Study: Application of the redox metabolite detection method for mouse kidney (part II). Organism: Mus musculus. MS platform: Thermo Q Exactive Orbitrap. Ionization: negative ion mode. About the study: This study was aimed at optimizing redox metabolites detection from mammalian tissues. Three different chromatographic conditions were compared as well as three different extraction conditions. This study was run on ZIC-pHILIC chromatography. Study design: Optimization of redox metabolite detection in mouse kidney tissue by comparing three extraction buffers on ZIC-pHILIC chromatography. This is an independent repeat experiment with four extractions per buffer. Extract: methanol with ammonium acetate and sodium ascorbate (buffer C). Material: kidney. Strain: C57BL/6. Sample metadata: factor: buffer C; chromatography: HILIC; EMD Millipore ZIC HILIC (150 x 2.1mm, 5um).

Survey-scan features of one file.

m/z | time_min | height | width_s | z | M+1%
115.076 | 12.56 | 4.2e5 | 17 | - | -
154.948 | 12.56 | 1.7e5 | 33 | - | -
188.020 | 12.56 | 1.3e5 | 44 | - | -
174.955 | 12.56 | 9.7e4 | 17 | - | -
254.015 | 12.56 | 7.8e4 | 25 | - | -
304.061 | 12.65 | 2.4e5 | 15 | 1 | 11
261.007 | 12.67 | 3.8e5 | 23 | 1 | 12
85.030 | 12.71 | 6.9e5 | 13 | - | -
90.971 | 12.71 | 5.3e5 | 9 | - | -
337.042 | 12.71 | 2.0e5 | 10 | - | -
200.994 | 12.71 | 1.5e5 | 17 | - | -
289.010 | 12.74 | 5.9e5 | 13 | 1 | 7
113.024 | 12.74 | 2.0e5 | 22 | - | -
644.976 | 12.74 | 1.4e5 | 16 | - | -
698.990 | 12.74 | 1.3e5 | 15 | - | -
616.979 | 12.74 | 1.3e5 | 13 | 1 | 18
359.990 | 12.74 | 1.2e5 | 13 | - | -
720.972 | 12.74 | 8.5e4 | 17 | - | -
402.996 | 12.76 | 3.9e5 | 14 | 1 | 14
323.029 | 12.78 | 2.5e5 | 14 | 1 | 9
78.959 | 12.78 | 1.7e5 | 11 | - | -
289.512 | 12.78 | 9.8e4 | 15 | - | -
598.001 | 12.78 | 7.8e4 | 11 | 2 | 37
622.994 | 12.80 | 4.6e5 | 17 | 1 | 21
361.042 | 12.80 | 3.3e5 | 13 | - | -
612.002 | 12.80 | 1.3e5 | 12 | 2 | 41
638.962 | 12.80 | 9.4e4 | 19 | 1 | 22
347.026 | 12.81 | 5.5e5 | 12 | 1 | 15
240.871 | 12.81 | 1.2e5 | 27 | - | -
608.992 | 12.81 | 1.1e5 | 12 | 2 | 43
386.034 | 12.81 | 1.0e5 | 10 | - | -
202.943 | 12.81 | 9.2e4 | 17 | - | -
128.072 | 12.81 | 9.0e4 | 20 | - | -
238.870 | 12.81 | 8.3e4 | 24 | - | -
349.042 | 12.85 | 7.0e5 | 14 | 1 | 14
91.022 | 12.85 | 5.6e5 | 55 | - | -
89.024 | 12.85 | 3.8e5 | 85 | - | -
234.872 | 12.85 | 7.9e4 | 22 | - | -
161.093 | 12.85 | 7.9e4 | 28 | - | -
115.076 | 12.89 | 4.6e5 | 24 | - | -
